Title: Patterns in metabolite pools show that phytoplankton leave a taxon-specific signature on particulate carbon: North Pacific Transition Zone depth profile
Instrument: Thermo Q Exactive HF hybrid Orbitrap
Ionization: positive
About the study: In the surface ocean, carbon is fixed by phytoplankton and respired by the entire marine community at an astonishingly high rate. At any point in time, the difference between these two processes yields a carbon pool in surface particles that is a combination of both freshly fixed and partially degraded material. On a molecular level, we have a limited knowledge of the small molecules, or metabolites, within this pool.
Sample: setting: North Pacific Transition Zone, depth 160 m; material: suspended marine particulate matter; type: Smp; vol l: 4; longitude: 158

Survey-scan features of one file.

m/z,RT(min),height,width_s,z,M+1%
186.124,11.28,4.3e5,191,1,13
97.076,11.28,4.2e5,152,-,-
129.102,11.28,3.0e5,16,-,-
109.076,11.28,2.5e5,58,-,-
90.092,11.30,5.9e5,56,-,-
126.022,11.30,4.1e5,9,-,-
125.082,11.30,2.6e5,75,-,-
165.064,11.31,3.8e5,57,-,-
218.139,11.31,2.9e5,7,-,-
104.071,11.33,4.5e5,23,-,-
171.113,11.42,1.3e6,207,-,-
165.071,11.42,9.4e5,27,-,-
126.066,11.42,3.7e5,9,-,-
119.090,11.43,3.8e5,179,-,-
99.056,11.49,3.5e5,32,-,-
275.091,11.54,3.7e5,125,-,-
194.118,11.57,3.4e5,654,-,-
130.050,11.59,7.1e5,6,1,7
207.073,11.59,4.1e5,193,1,14
147.076,11.60,1.0e6,9,1,7
111.056,11.62,3.0e5,489,-,-
112.087,11.63,1.1e6,205,1,8
102.128,11.64,1.9e6,55,1,7
372.190,11.64,1.2e6,10,-,-
377.133,11.64,4.4e5,10,1,16
114.092,11.64,4.4e5,37,-,-
88.076,11.67,3.6e5,211,-,-
95.061,11.71,2.3e6,206,-,-
126.066,11.71,4.3e5,87,-,-
125.071,11.71,4.3e5,30,-,-
61.040,11.72,8.6e5,46,-,-
92.037,11.72,2.4e5,195,-,-
84.081,11.78,7.1e5,115,-,-
124.087,11.81,8.6e5,159,-,-
90.055,11.83,2.9e5,10,-,-
104.071,11.86,5.9e5,43,-,-
99.056,11.86,3.6e5,163,-,-
88.113,11.93,3.1e6,31,1,6
438.998,11.95,2.8e5,204,-,-
64.016,11.98,2.6e5,77,-,-
61.040,12.05,9.5e5,24,-,-
148.060,12.07,9.0e5,7,1,7
76.040,12.08,2.9e5,8,-,-
180.062,12.10,2.7e5,9,-,-
82.014,12.11,1.1e6,57,-,-
153.033,12.17,3.8e5,206,-,-
165.068,12.19,6.1e6,206,-,-
90.092,12.20,6.1e5,24,-,-
271.008,12.22,3.2e5,204,-,-
353.055,12.28,1.3e6,12,1,13
97.992,12.28,6.9e5,76,-,-
181.031,12.31,9.2e6,205,-,-
183.028,12.31,2.5e6,204,-,-
239.021,12.32,1.6e6,205,-,-
167.068,12.32,6.4e5,206,-,-
101.071,12.32,4.6e5,108,-,-
437.997,12.38,5.5e5,204,-,-
82.014,12.44,1.3e6,46,-,-
148.060,12.46,1.3e6,7,-,-
140.004,12.46,3.8e5,204,-,-
104.071,12.46,3.5e5,46,-,-
130.050,12.46,2.9e5,7,-,-
201.039,12.47,9.3e5,205,-,-
166.071,12.47,6.5e5,206,-,-
90.092,12.47,5.8e5,13,-,-
225.021,12.49,1.8e6,204,-,-
192.062,12.49,1.3e6,205,-,-
439.994,12.49,2.9e5,204,-,-
151.035,12.50,2.6e6,207,-,-
418.159,12.52,4.8e5,10,1,15
125.082,12.55,2.6e5,46,-,-
200.042,12.58,7.9e5,204,-,-
74.097,12.61,1.1e6,142,-,-
179.054,12.61,7.8e5,205,-,-
313.000,12.65,2.7e6,204,-,-
269.010,12.65,1.1e6,204,-,-
114.092,12.67,4.3e5,12,-,-
90.092,12.73,6.4e5,8,-,-
61.040,12.76,8.4e5,23,-,-
241.019,12.77,6.5e5,204,-,-
84.081,12.83,6.2e5,17,-,-
165.064,12.88,4.0e5,50,-,-
61.040,12.89,7.5e5,7,-,-
226.021,12.89,5.0e5,204,-,-
227.018,12.92,5.6e5,204,-,-
82.014,13.01,1.2e6,6,-,-
61.040,13.03,7.9e5,17,-,-
90.092,13.04,5.7e5,22,-,-
126.066,13.04,3.2e5,101,-,-
164.067,13.06,6.1e7,206,-,-
166.064,13.06,9.1e6,206,-,-
199.041,13.06,3.2e6,204,-,-
101.071,13.06,4.1e5,94,-,-
165.064,13.06,3.8e5,19,-,-
396.970,13.12,3.3e5,204,-,-
114.092,13.13,4.3e5,28,-,-
84.081,13.24,6.8e5,72,-,-
227.081,13.24,6.5e5,8,1,11
61.040,13.31,8.0e5,16,-,-
63.064,13.39,2.7e5,112,-,-
165.064,13.46,3.5e5,15,-,-
62.061,13.49,9.0e6,113,-,-
90.092,13.52,5.3e5,49,-,-
122.006,13.62,2.6e5,203,-,-
270.011,13.64,3.1e5,204,-,-
95.044,13.68,9.9e5,63,-,-
61.040,13.70,8.2e5,9,-,-
114.092,13.70,4.2e5,22,-,-
125.038,13.71,6.6e6,206,-,-
82.014,13.71,1.3e6,54,-,-
152.036,13.83,3.5e5,206,1,9
166.046,13.88,2.6e6,170,-,-
138.027,13.88,3.8e5,207,-,-
142.054,13.88,2.7e5,208,-,-
61.040,13.92,9.1e5,6,-,-
180.044,13.95,8.4e5,206,-,-
355.934,14.00,8.1e5,292,-,-
141.051,14.04,7.5e6,207,-,-
353.936,14.04,1.9e6,292,-,-
314.997,14.04,7.3e5,204,-,-
124.087,14.04,6.8e5,41,-,-
125.045,14.04,4.1e5,205,-,-
61.040,14.06,8.7e5,7,-,-
90.092,14.10,5.5e5,31,-,-
84.081,14.15,6.2e5,20,-,-
123.040,14.18,4.6e7,206,1,4
124.041,14.18,5.7e6,206,-,-
61.040,14.18,8.7e5,12,-,-
126.041,14.18,3.2e5,206,-,-
166.046,14.19,2.6e6,7,-,-
82.014,14.19,1.3e6,19,-,-
165.064,14.28,3.9e5,39,-,-
139.018,14.30,3.0e6,206,-,-
167.046,14.30,3.6e5,189,-,-
82.014,14.37,1.2e6,12,-,-
197.008,14.37,1.1e6,203,-,-
97.992,14.37,8.6e5,130,-,-
314.001,14.37,8.6e5,204,-,-
61.040,14.43,8.4e5,11,-,-
168.044,14.46,4.4e5,192,-,-
142.052,14.48,9.3e5,207,-,-
100.025,14.48,5.3e5,165,-,-
166.046,14.49,3.0e6,19,-,-
82.014,14.49,1.2e6,5,-,-
101.071,14.51,3.1e5,68,-,-
61.040,14.54,8.8e5,7,-,-
116.144,14.55,1.2e6,213,1,9
74.097,14.57,6.7e5,8,-,-
130.159,14.57,2.5e5,10,-,-
469.918,14.60,6.2e5,29,-,-
178.123,14.60,2.7e5,7,-,-
822.991,14.63,1.3e6,18,1,22
94.547,14.63,6.4e5,379,-,-
249.020,14.63,3.4e5,29,-,-
814.901,14.63,2.9e5,25,1,22
133.028,14.64,2.6e7,29,-,-
248.022,14.64,1.7e7,28,1,0
363.015,14.64,6.6e6,26,-,-
707.997,14.64,3.7e6,21,1,11
697.910,14.64,2.9e6,27,-,-
365.011,14.64,9.4e5,22,-,-
699.907,14.64,5.3e5,27,1,12
448.899,14.64,4.0e5,28,-,-
596.897,14.64,3.6e5,29,-,-
296.972,14.64,3.1e5,37,-,-
370.939,14.64,2.4e5,31,-,-
460.983,14.66,4.2e5,20,-,-
593.003,14.67,5.8e6,22,1,7
810.907,14.67,2.7e6,22,1,24
95.044,14.67,1.4e6,165,-,-
135.024,14.67,1.2e6,29,-,-
700.856,14.67,7.0e5,31,1,32
103.051,14.67,3.4e5,29,-,-
407.936,14.67,3.3e5,33,-,-
815.850,14.67,3.3e5,30,-,-
465.926,14.69,1.7e7,29,1,16
391.958,14.69,1.5e7,36,1,17
276.964,14.69,8.9e6,46,1,14
317.991,14.69,8.8e6,42,1,16
580.919,14.69,7.4e6,28,1,18
695.913,14.69,6.4e6,26,1,19
478.009,14.69,5.1e6,22,1,5
350.932,14.69,3.7e6,35,1,16
230.995,14.69,3.7e6,28,-,-
221.008,14.69,2.2e6,53,1,12
494.868,14.69,2.1e6,37,1,30
420.901,14.69,2.0e6,47,1,32
294.975,14.69,1.4e6,37,1,17
204.995,14.69,1.3e6,56,1,4
511.895,14.69,1.1e6,38,1,30
94.546,14.69,1.1e6,354,-,-
368.942,14.69,9.7e5,32,-,-
367.959,14.69,7.5e5,31,1,18
293.991,14.69,6.9e5,36,-,-
575.977,14.69,6.1e5,20,1,10
292.942,14.69,5.7e5,43,-,-
481.903,14.69,5.1e5,33,-,-
609.862,14.69,5.0e5,37,1,35
366.909,14.69,4.8e5,37,-,-
698.910,14.69,4.3e5,27,-,-
